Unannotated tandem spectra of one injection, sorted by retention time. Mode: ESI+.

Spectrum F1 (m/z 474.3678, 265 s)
<mzs>131.084 140.106 145.101 147.116 149.096 159.117 161.132 162.132 163.110 255.211 256.213 273.221 274.225 385.310 386.312 396.325 397.319 414.337 415.340 416.344 456.349</mzs>
<intensities>0.052 0.046 0.037 0.057 0.180 0.039 0.273 0.060 0.092 0.274 0.057 1.000 0.202 0.235 0.060 0.148 0.055 0.890 0.236 0.031 0.106</intensities>

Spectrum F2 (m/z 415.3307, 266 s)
<mzs>131.084 143.084 145.102 147.115 157.101 159.115 161.131 162.135 189.163 225.161 253.194 255.210 256.211 271.203 273.221 274.224 379.297 396.328 397.315 398.341 399.346 415.333</mzs>
<intensities>0.077 0.071 0.102 0.102 0.107 0.157 0.678 0.080 0.079 0.075 0.105 0.634 0.084 0.110 1.000 0.218 0.070 0.076 0.071 0.610 0.207 0.085</intensities>

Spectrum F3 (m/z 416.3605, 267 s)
<mzs>107.084 114.090 124.112 126.127 133.100 135.115 145.100 147.116 159.116 161.132 162.136 163.112 173.131 199.148 215.178 255.211 256.214 273.221 274.225 398.342 399.344 400.346</mzs>
<intensities>0.044 0.076 0.064 0.108 0.048 0.044 0.060 0.159 0.116 1.000 0.130 0.060 0.066 0.038 0.042 0.722 0.148 0.956 0.185 0.882 0.257 0.041</intensities>

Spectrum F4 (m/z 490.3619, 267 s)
<mzs>121.064 147.116 161.095 161.132 165.091 178.121 255.210 256.215 273.221 274.225 383.294 384.297 401.303 412.320 413.324 430.331 431.335 432.339 472.342 473.345</mzs>
<intensities>0.045 0.045 0.046 0.067 0.055 0.056 0.301 0.043 0.446 0.097 0.289 0.089 0.039 0.307 0.080 1.000 0.292 0.041 0.149 0.053</intensities>

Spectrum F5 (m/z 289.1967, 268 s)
<mzs>198.081 199.085 200.093 200.142 201.137 213.104 214.109 215.149 216.129 227.116 228.123 229.129 230.139 231.157 242.141 243.149 244.150 245.130 257.164 258.171 259.143 259.176</mzs>
<intensities>0.063 0.241 0.124 0.081 0.082 0.335 0.109 0.058 0.087 0.147 0.491 0.190 0.060 0.071 0.107 1.000 0.101 0.118 0.265 0.651 0.268 0.145</intensities>

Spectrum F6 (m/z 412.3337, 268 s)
<mzs>93.069 107.081 114.091 124.107 126.125 145.099 147.117 149.132 150.133 159.118 161.098 161.135 175.106 209.079 255.215 269.188 270.187 273.221 293.178 394.312 395.313 398.343</mzs>
<intensities>0.165 0.243 0.170 0.158 0.122 0.149 0.145 0.478 0.161 0.171 0.172 1.000 0.122 0.131 0.336 0.702 0.137 0.617 0.126 0.821 0.296 0.527</intensities>

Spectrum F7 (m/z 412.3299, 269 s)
<mzs>107.049 114.089 121.099 124.113 126.127 133.063 147.080 149.131 159.082 159.119 161.096 161.132 173.095 175.116 213.120 255.208 269.190 270.195 273.219 394.311 395.312 398.337</mzs>
<intensities>0.092 0.122 0.130 0.098 0.187 0.151 0.127 0.280 0.192 0.135 0.091 0.287 0.108 0.146 0.105 0.160 0.957 0.217 0.265 1.000 0.368 0.111</intensities>

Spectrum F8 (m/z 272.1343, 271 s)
<mzs>105.037 111.081 115.052 117.076 135.044 137.082 143.046 159.046 171.046 201.054 202.054 272.133</mzs>
<intensities>0.048 0.044 0.249 0.040 0.323 0.071 0.213 0.075 0.229 1.000 0.085 0.037</intensities>

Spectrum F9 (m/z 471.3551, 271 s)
<mzs>95.086 119.085 135.113 145.101 147.115 149.095 161.134 163.112 173.136 175.147 177.054 191.142 201.163 205.156 219.178 255.212 273.222 385.310 396.328 397.311 414.336 456.351</mzs>
<intensities>0.088 0.107 0.163 0.111 0.097 0.189 0.200 0.093 0.133 0.165 0.093 0.122 0.146 0.258 0.092 0.298 1.000 0.180 0.188 0.106 0.794 0.163</intensities>

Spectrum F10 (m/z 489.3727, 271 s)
<mzs>121.062 133.099 135.114 145.099 161.132 164.103 165.092 173.133 187.147 189.163 201.164 203.176 205.158 255.209 256.217 273.221 274.225 383.297 412.319 430.331 431.333 472.342</mzs>
<intensities>0.123 0.094 0.090 0.121 0.203 0.080 0.105 0.130 0.111 0.129 0.194 0.141 0.141 0.383 0.080 0.705 0.083 0.319 0.335 1.000 0.338 0.243</intensities>

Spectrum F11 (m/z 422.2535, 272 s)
<mzs>108.081 130.064 131.067 150.091 168.102 169.105 180.102 181.107 293.187 295.143</mzs>
<intensities>0.050 1.000 0.114 0.037 0.291 0.038 0.270 0.042 0.038 0.033</intensities>

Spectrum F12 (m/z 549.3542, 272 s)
<mzs>166.087 180.098 187.122 245.167 257.167 258.170 273.156 285.159 286.164 299.175 300.183 301.192 303.164 364.229 406.250 423.259 424.258 425.267 426.266 531.324 547.322 547.365</mzs>
<intensities>0.037 0.064 0.106 0.098 0.275 0.064 0.055 0.161 0.076 0.308 0.767 0.125 0.042 0.036 0.072 0.058 1.000 0.415 0.083 0.040 0.057 0.077</intensities>

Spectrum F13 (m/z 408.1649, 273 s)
<mzs>206.084 263.031 263.081 264.086 281.093 291.075 309.086 310.091</mzs>
<intensities>0.041 0.034 1.000 0.179 0.212 0.033 0.204 0.039</intensities>

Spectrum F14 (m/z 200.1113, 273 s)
<mzs>81.025 91.055 106.065 107.072 108.043 109.051 110.059 111.047 154.069 155.086 158.975 167.079 168.055 169.092 174.979 183.076 185.086</mzs>
<intensities>0.038 0.059 0.194 0.148 0.154 1.000 0.046 0.037 0.050 0.056 0.038 0.048 0.039 0.035 0.039 0.039 0.088</intensities>

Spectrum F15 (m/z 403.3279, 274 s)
<mzs>81.035 115.965 117.959 133.971 143.087 145.101 147.118 148.958 149.996 170.067 181.104 199.145 203.182 339.218 357.233 360.332 383.246 400.303 400.356 401.361</mzs>
<intensities>0.031 0.041 0.038 0.037 0.032 0.054 0.058 0.033 0.036 0.053 0.031 0.034 0.045 0.045 0.051 0.032 0.030 0.108 0.395 1.000</intensities>

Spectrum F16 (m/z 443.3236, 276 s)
<mzs>111.017 125.072 135.118 137.071 138.076 147.119 161.126 173.099 173.129 175.071 175.150 199.112 242.111 270.110 283.165 285.130 288.118 319.193 343.187 408.220 426.236 427.227</mzs>
<intensities>0.108 0.102 0.126 1.000 0.100 0.164 0.107 0.100 0.096 0.147 0.125 0.128 0.097 0.332 0.090 0.124 0.257 0.090 0.102 0.107 0.147 0.127</intensities>

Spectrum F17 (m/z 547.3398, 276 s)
<mzs>255.150 256.154 422.245 423.249 424.252</mzs>
<intensities>0.363 0.071 1.000 0.312 0.036</intensities>

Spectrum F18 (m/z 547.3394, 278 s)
<mzs>255.149 256.152 422.243 423.247 424.251</mzs>
<intensities>0.436 0.067 1.000 0.278 0.044</intensities>

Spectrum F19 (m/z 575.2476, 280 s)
<mzs>119.981 148.074 166.087 180.096 285.155 289.143 304.116 330.053 330.095 330.160 331.102 352.118 450.100 450.155 450.300 451.160 455.192 572.368 573.031 573.264 573.334 575.243</mzs>
<intensities>0.044 0.064 0.099 0.061 0.052 0.044 0.098 0.050 0.312 0.046 0.229 0.068 0.080 1.000 0.041 0.188 0.052 0.080 0.041 0.047 0.052 0.047</intensities>

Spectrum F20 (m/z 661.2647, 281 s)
<mzs>173.115 201.058 219.095 416.346 472.178 474.184 506.207 556.197 559.224 560.189 560.220 561.229 577.232 579.282 587.217 590.231 619.137 619.239 620.240 621.114 621.242 626.177</mzs>
<intensities>0.037 0.041 0.060 0.042 0.043 0.041 0.037 0.038 0.302 0.058 0.069 0.098 0.038 0.036 0.113 0.053 0.043 1.000 0.593 0.037 0.212 0.035</intensities>

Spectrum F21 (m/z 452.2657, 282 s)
<mzs>130.064 132.078 133.107 144.084 146.106 160.075 161.077 162.100 168.099 173.133 180.106 195.124 229.075 267.209 272.202 289.215 290.220 359.258</mzs>
<intensities>0.065 0.086 0.056 0.045 0.046 1.000 0.073 0.043 0.119 0.097 0.065 0.042 0.042 0.058 0.047 0.106 0.042 0.043</intensities>

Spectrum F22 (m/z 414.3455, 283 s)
<mzs>114.090 119.084 123.079 124.112 126.127 145.101 147.116 149.128 159.116 161.131 162.136 163.111 173.133 213.164 253.196 255.208 271.205 272.209 273.220 396.327 397.327 398.340</mzs>
<intensities>0.096 0.042 0.046 0.100 0.111 0.057 0.105 0.079 0.088 1.000 0.148 0.053 0.073 0.122 0.050 0.349 0.940 0.198 0.239 0.786 0.205 0.240</intensities>

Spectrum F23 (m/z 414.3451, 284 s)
<mzs>107.084 114.090 123.079 124.111 126.127 135.115 147.115 149.132 159.117 161.098 161.132 162.135 163.110 213.161 253.195 254.193 271.206 272.208 273.217 396.326 397.328 398.333</mzs>
<intensities>0.040 0.121 0.050 0.067 0.130 0.036 0.055 0.103 0.053 0.049 1.000 0.112 0.040 0.092 0.161 0.031 0.993 0.238 0.037 0.780 0.251 0.056</intensities>

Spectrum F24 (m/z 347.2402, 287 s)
<mzs>130.063 136.061 146.061 149.071 158.059 159.071 161.072 174.056 175.086 176.088 186.092 192.063 204.099 218.081 219.081 221.092 222.097 244.207 270.188 287.211 288.216 330.210</mzs>
<intensities>0.101 0.082 0.153 0.383 0.164 0.149 0.146 0.122 1.000 0.124 0.068 0.212 0.071 0.456 0.119 0.414 0.081 0.170 0.154 0.305 0.075 0.085</intensities>

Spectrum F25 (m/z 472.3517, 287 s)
<mzs>109.103 121.101 131.082 133.101 149.094 149.131 161.132 162.134 163.112 213.165 253.195 271.205 272.211 355.265 383.294 384.301 394.310 395.295 412.321 413.326 454.340 472.345</mzs>
<intensities>0.048 0.066 0.050 0.043 0.181 0.059 0.302 0.068 0.123 0.078 0.088 1.000 0.165 0.059 0.334 0.089 0.181 0.057 0.662 0.246 0.089 0.194</intensities>

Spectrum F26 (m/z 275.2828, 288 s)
<mzs>84.081 88.072 102.092 105.069 106.085 157.100 183.917 206.942 230.245 256.264 257.265 275.281</mzs>
<intensities>0.067 0.413 0.103 0.148 0.487 0.081 0.070 0.064 0.321 1.000 0.335 0.748</intensities>

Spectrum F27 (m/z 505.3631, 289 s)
<mzs>95.065 122.097 132.085 135.118 189.124 215.029 241.172 241.200 255.149 255.186 256.193 257.193 379.265 380.272 381.285 382.280 503.275 503.343</mzs>
<intensities>0.042 0.037 0.040 0.040 0.050 0.033 0.087 0.038 0.052 1.000 0.775 0.133 0.072 0.212 0.075 0.100 0.064 0.075</intensities>

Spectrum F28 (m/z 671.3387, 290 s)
<mzs>123.117 157.099 166.083 211.130 265.108 347.092 365.107 396.182 409.160 416.351 443.237 509.271 510.276 602.024 624.044</mzs>
<intensities>0.063 0.077 0.060 0.058 0.061 0.082 0.146 0.065 0.066 0.087 0.067 1.000 0.242 0.089 0.065</intensities>

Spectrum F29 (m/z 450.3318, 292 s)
<mzs>119.082 121.101 133.099 147.114 149.132 158.083 161.132 163.112 175.148 177.123 199.143 201.161 211.151 213.165 215.179 229.197 321.254 322.264 339.268 340.272 414.297 415.304</mzs>
<intensities>0.194 0.238 0.284 0.245 0.215 0.316 0.290 0.404 0.374 0.252 0.181 0.901 0.255 0.204 0.542 0.180 0.621 0.206 0.938 0.315 1.000 0.258</intensities>

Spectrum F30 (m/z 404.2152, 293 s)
<mzs>93.070 103.051 105.069 112.080 115.964 117.952 119.047 119.085 121.065 122.067 161.125 174.142 200.128 229.193 243.212 247.079 312.050 339.229 345.061 369.311 401.380 402.259</mzs>
<intensities>0.145 0.043 1.000 0.052 0.050 0.061 0.054 0.047 0.547 0.046 0.088 0.046 0.049 0.043 0.056 0.043 0.045 0.049 0.054 0.063 0.058 0.060</intensities>

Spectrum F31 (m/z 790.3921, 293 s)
<mzs>105.069 106.073 120.082 121.067 129.051 135.114 136.074 147.073 165.074 215.140 267.133 369.177 387.182 409.162 409.235 410.171 583.654 695.500 729.956</mzs>
<intensities>0.415 0.057 0.044 0.133 0.088 0.044 0.050 0.042 0.044 0.043 0.117 0.062 0.469 1.000 0.047 0.105 0.055 0.045 0.049</intensities>

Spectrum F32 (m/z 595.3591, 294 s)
<mzs>124.075 180.101 181.104 303.171 304.174 305.182 345.183 470.265 471.260</mzs>
<intensities>0.054 1.000 0.095 0.186 0.038 0.045 0.043 0.079 0.046</intensities>

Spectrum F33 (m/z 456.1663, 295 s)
<mzs>131.087 147.114 149.094 161.134 185.128 206.076 207.090 221.118 235.084 255.202 263.081 264.086 265.093 281.093 282.091 291.075 309.085 310.089 345.272 382.311 399.334 400.328</mzs>
<intensities>0.034 0.054 0.037 0.060 0.043 0.037 0.043 0.039 0.041 0.041 1.000 0.254 0.039 0.320 0.039 0.060 0.160 0.046 0.035 0.037 0.049 0.063</intensities>

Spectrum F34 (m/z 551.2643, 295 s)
<mzs>119.086 121.101 123.120 133.101 135.116 145.100 149.129 151.107 159.117 173.131 191.004 191.179 205.196 215.179 216.185 222.058 233.191 234.190 307.226 325.238 326.236 549.392</mzs>
<intensities>0.198 0.094 0.076 0.200 0.334 0.076 0.172 0.078 0.118 0.176 0.133 0.081 0.129 0.751 0.107 0.105 1.000 0.151 0.100 0.128 0.077 0.104</intensities>

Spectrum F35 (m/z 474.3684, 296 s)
<mzs>121.102 131.085 133.100 140.107 149.092 161.132 163.114 255.210 256.216 271.205 272.212 273.222 274.225 385.307 386.317 396.330 412.322 413.328 414.336 415.341 456.345 472.340</mzs>
<intensities>0.140 0.173 0.102 0.108 0.290 0.478 0.158 0.548 0.124 0.688 0.128 1.000 0.188 0.290 0.130 0.142 0.303 0.208 0.864 0.376 0.198 0.109</intensities>

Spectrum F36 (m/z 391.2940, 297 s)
<mzs>107.084 121.102 133.101 135.113 145.102 147.116 149.130 159.117 161.134 187.148 199.147 201.165 202.170 211.152 213.164 215.178 216.182 309.259 327.269 328.270 337.254 355.262</mzs>
<intensities>0.246 0.129 0.204 0.122 0.209 0.368 0.118 0.153 0.158 0.177 0.269 0.305 0.111 0.116 0.290 1.000 0.203 0.311 0.707 0.183 0.154 0.294</intensities>

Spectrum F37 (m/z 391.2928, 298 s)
<mzs>105.069 107.085 119.084 121.100 133.101 145.100 147.116 159.116 161.132 173.131 185.134 187.148 199.149 201.164 213.163 215.179 216.182 261.185 309.258 327.269 337.251 355.263</mzs>
<intensities>0.139 0.147 0.145 0.107 0.156 0.145 0.289 0.120 0.195 0.103 0.112 0.173 0.154 0.232 0.181 1.000 0.194 0.106 0.273 0.365 0.137 0.217</intensities>

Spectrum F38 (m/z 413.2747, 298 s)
<mzs>119.083 145.103 158.087 161.132 174.988 180.101 213.160 255.208 272.072 273.221 339.263 365.181 411.268</mzs>
<intensities>0.656 0.687 0.406 0.714 0.432 0.453 0.630 0.912 0.448 1.000 0.437 0.401 0.641</intensities>

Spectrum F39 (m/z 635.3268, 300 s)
<mzs>123.081 180.100 236.060 331.088 331.138 343.141 349.145 350.147 361.140 367.093 367.156 368.157 385.147 403.147 456.222 457.218 495.163 510.225 511.232 537.233 621.309 635.324</mzs>
<intensities>0.058 0.100 0.066 0.054 0.228 0.145 0.411 0.228 0.072 0.065 1.000 0.200 0.159 0.058 0.183 0.079 0.058 0.302 0.201 0.074 0.061 0.139</intensities>

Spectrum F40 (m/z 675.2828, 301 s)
<mzs>109.027 130.112 142.122 201.089 229.156 331.666 573.241 574.236 575.229 601.230 602.233 603.237 633.159 633.254 634.255 635.255 636.254 672.323 675.281</mzs>
<intensities>0.062 0.049 0.044 0.050 0.043 0.048 0.356 0.159 0.050 0.051 0.091 0.072 0.044 1.000 0.566 0.161 0.050 0.043 0.251</intensities>

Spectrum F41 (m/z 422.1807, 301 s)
<mzs>101.024 105.066 108.087 119.088 121.100 133.099 147.113 161.133 176.020 176.151 185.131 191.053 206.081 216.179 231.175 263.082 264.080 281.093 291.082 309.089 310.091 383.328</mzs>
<intensities>0.047 0.070 0.052 0.075 0.060 0.111 0.234 0.049 0.055 0.056 0.049 0.050 0.125 0.050 0.056 1.000 0.211 0.273 0.071 0.250 0.086 0.048</intensities>

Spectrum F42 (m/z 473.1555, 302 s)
<mzs>107.083 110.109 114.086 137.062 147.115 149.093 151.075 161.091 175.151 177.160 187.151 201.164 203.147 205.195 208.055 236.096 254.100 341.095 361.133 363.251 441.114 445.125</mzs>
<intensities>0.343 0.377 0.398 1.000 0.818 0.449 0.512 0.339 0.580 0.373 0.347 0.657 0.347 0.428 0.462 0.347 0.479 0.398 0.610 0.377 0.500 0.576</intensities>

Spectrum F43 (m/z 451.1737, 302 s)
<mzs>86.058 176.035 177.034 208.061 209.079 234.069 243.041 244.051 245.053 260.047 262.042 270.032 272.022 288.043 289.051 290.043 316.071 334.083 336.079 339.268 419.138 420.142</mzs>
<intensities>0.243 0.372 0.117 0.721 0.108 0.110 0.147 0.130 0.111 0.586 0.167 0.243 0.104 1.000 0.125 0.123 0.186 0.708 0.231 0.113 0.320 0.140</intensities>

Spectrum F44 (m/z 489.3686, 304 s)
<mzs>121.100 145.103 147.115 149.130 159.116 161.131 173.132 175.148 177.164 187.148 189.164 191.177 201.163 202.169 203.144 205.158 206.162 207.175 219.173 407.329 408.331 425.341</mzs>
<intensities>0.156 0.268 0.194 0.172 0.189 0.209 0.170 0.197 0.451 0.400 0.712 0.142 0.640 0.160 0.150 1.000 0.179 0.223 0.417 0.450 0.163 0.187</intensities>

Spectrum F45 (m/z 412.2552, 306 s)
<mzs>97.066 98.979 113.122 121.100 137.076 161.136 163.029 213.155 223.096 240.232 271.111 271.224 272.233 274.084 280.065 287.126 288.066 289.065 331.208 396.331</mzs>
<intensities>0.134 0.250 0.203 0.323 0.134 0.170 0.142 0.156 0.200 0.332 0.149 1.000 0.276 0.153 0.144 0.189 0.241 0.151 0.257 0.259</intensities>

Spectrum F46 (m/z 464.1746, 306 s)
<mzs>107.047 133.073 161.104 201.083 216.104 228.104 254.109 255.113 256.126 257.132 258.139 268.126 270.141 271.143 271.206 282.140 283.144 296.155 297.159 298.133 384.173 386.183</mzs>
<intensities>0.088 0.123 0.086 0.329 0.088 0.139 0.305 0.203 0.471 0.338 0.137 0.217 1.000 0.277 0.101 0.569 0.123 0.357 0.379 0.195 0.094 0.324</intensities>

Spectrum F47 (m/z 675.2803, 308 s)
<mzs>495.173 497.176 513.169 555.187 556.194 557.215 558.200 573.212 574.210 575.202 585.241 617.221 643.236 644.256 645.240 646.223 657.259 658.261 659.249 660.241 661.245 662.246</mzs>
<intensities>0.060 0.074 0.067 0.188 0.090 0.074 0.084 0.126 0.079 0.065 0.055 0.127 0.152 0.153 0.195 0.074 0.100 0.066 0.065 1.000 0.376 0.160</intensities>

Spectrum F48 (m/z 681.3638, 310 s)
<mzs>86.081 180.097 243.088 287.133 341.119 377.141 378.104 378.154 379.157 380.151 388.151 453.175 453.216 646.239 647.252 648.242 659.259 677.271 678.269 678.411 679.271 679.333</mzs>
<intensities>0.039 0.058 0.142 0.046 0.057 0.213 0.045 1.000 0.248 0.049 0.043 0.044 0.056 0.061 0.118 0.045 0.046 0.041 0.214 0.049 0.101 0.079</intensities>

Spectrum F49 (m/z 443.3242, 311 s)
<mzs>109.096 133.108 147.114 149.098 151.073 152.080 163.151 168.100 169.106 177.092 191.106 205.102 205.122 215.180 217.118 235.131 254.194 263.194 273.221 285.182 301.154 441.272</mzs>
<intensities>0.077 0.066 0.055 0.068 1.000 0.151 0.062 0.073 0.052 0.078 0.184 0.052 0.071 0.119 0.056 0.080 0.053 0.072 0.062 0.065 0.094 0.057</intensities>

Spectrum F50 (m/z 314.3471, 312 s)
<mzs>144.988 151.114 156.176 174.184 175.190 184.201 186.222</mzs>
<intensities>0.216 0.293 0.311 0.777 0.233 0.201 1.000</intensities>

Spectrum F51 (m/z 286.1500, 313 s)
<mzs>115.054 135.043 143.049 151.097 159.045 171.043 173.060 201.054 202.059</mzs>
<intensities>0.179 0.195 0.209 0.038 0.053 0.201 0.087 1.000 0.113</intensities>

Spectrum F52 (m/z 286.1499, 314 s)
<mzs>115.053 135.043 143.048 159.044 171.044 173.059 201.054 202.058</mzs>
<intensities>0.212 0.245 0.209 0.062 0.220 0.092 1.000 0.136</intensities>

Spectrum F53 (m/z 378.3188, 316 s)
<mzs>95.060 125.070 208.143 209.131 210.110 218.127 219.116 275.176 292.203 293.187 302.185 305.296 306.303 307.299 317.292 332.274 332.305 333.315 334.316 335.325 358.246 376.259</mzs>
<intensities>0.194 0.057 0.048 0.109 0.047 0.062 0.034 0.068 0.111 0.121 0.209 1.000 0.217 0.045 0.051 0.056 0.466 0.087 0.135 0.048 0.036 0.330</intensities>

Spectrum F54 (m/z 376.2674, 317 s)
<mzs>125.071 126.055 147.116 208.144 209.129 210.116 218.128 219.115 274.190 275.176 276.180 292.202 293.187 294.192 302.186 303.190 305.296 332.303 334.319 357.280 358.257</mzs>
<intensities>0.072 0.080 0.041 0.137 0.714 0.059 0.281 0.081 0.038 0.351 0.078 0.934 0.535 0.081 1.000 0.206 0.090 0.040 0.030 0.082 0.059</intensities>

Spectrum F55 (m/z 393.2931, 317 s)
<mzs>209.128 275.178 292.203 293.187 302.186 376.260 377.263 378.274</mzs>
<intensities>0.081 0.039 0.102 0.085 0.220 1.000 0.206 0.044</intensities>

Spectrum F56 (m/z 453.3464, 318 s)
<mzs>107.085 119.085 121.099 133.100 135.115 145.098 147.116 159.116 161.133 173.133 175.147 187.148 189.163 191.178 199.149 201.164 202.168 203.183 213.166 215.180 219.174 407.331</mzs>
<intensities>0.262 0.375 0.232 0.316 0.226 0.359 0.234 0.577 0.280 0.342 0.209 0.486 0.843 0.182 0.175 1.000 0.221 0.177 0.460 0.469 0.443 0.239</intensities>

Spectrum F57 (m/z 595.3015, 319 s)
<mzs>95.085 107.084 109.100 121.099 135.116 187.143 261.222 308.125 309.129 335.258 336.262</mzs>
<intensities>0.069 0.034 0.058 0.046 0.033 0.031 0.065 0.210 0.051 1.000 0.199</intensities>

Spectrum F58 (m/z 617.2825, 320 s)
<mzs>93.073 109.100 123.120 203.060 255.101 283.020 284.025 286.136 308.121 333.157 333.204 334.210 335.215 335.259 336.257 339.217 393.983 437.209 475.994 477.988 540.003 558.012</mzs>
<intensities>0.077 0.048 0.040 0.052 0.044 1.000 0.092 0.071 0.125 0.046 0.419 0.051 0.264 0.347 0.101 0.053 0.052 0.049 0.057 0.087 0.202 0.145</intensities>

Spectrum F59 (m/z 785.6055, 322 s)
<mzs>207.138 221.152 223.170 235.173 247.172 321.258 339.267 340.268 357.279 358.281 375.293</mzs>
<intensities>0.039 0.037 0.035 0.036 0.052 0.031 0.139 0.055 1.000 0.245 0.112</intensities>

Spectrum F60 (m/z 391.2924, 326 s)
<mzs>133.101 145.101 147.117 149.131 159.116 161.132 173.133 185.133 187.149 199.148 201.163 213.164 215.179 227.143 227.178 245.154 309.258 310.262 319.242 337.253 355.262 356.267</mzs>
<intensities>0.107 0.592 0.167 0.228 0.145 0.101 0.090 0.106 0.085 0.317 0.249 0.220 0.259 0.097 0.134 0.096 1.000 0.209 0.084 0.222 0.431 0.119</intensities>

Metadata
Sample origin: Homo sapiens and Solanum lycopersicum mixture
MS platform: maXis
Sample: material: mixture of human serum (NIST SRM 1950), human fecal extracts and tomato seedling extract; extract: 70/30 methanol/water, SPE Oasis HLB; serum percent: 0
Study: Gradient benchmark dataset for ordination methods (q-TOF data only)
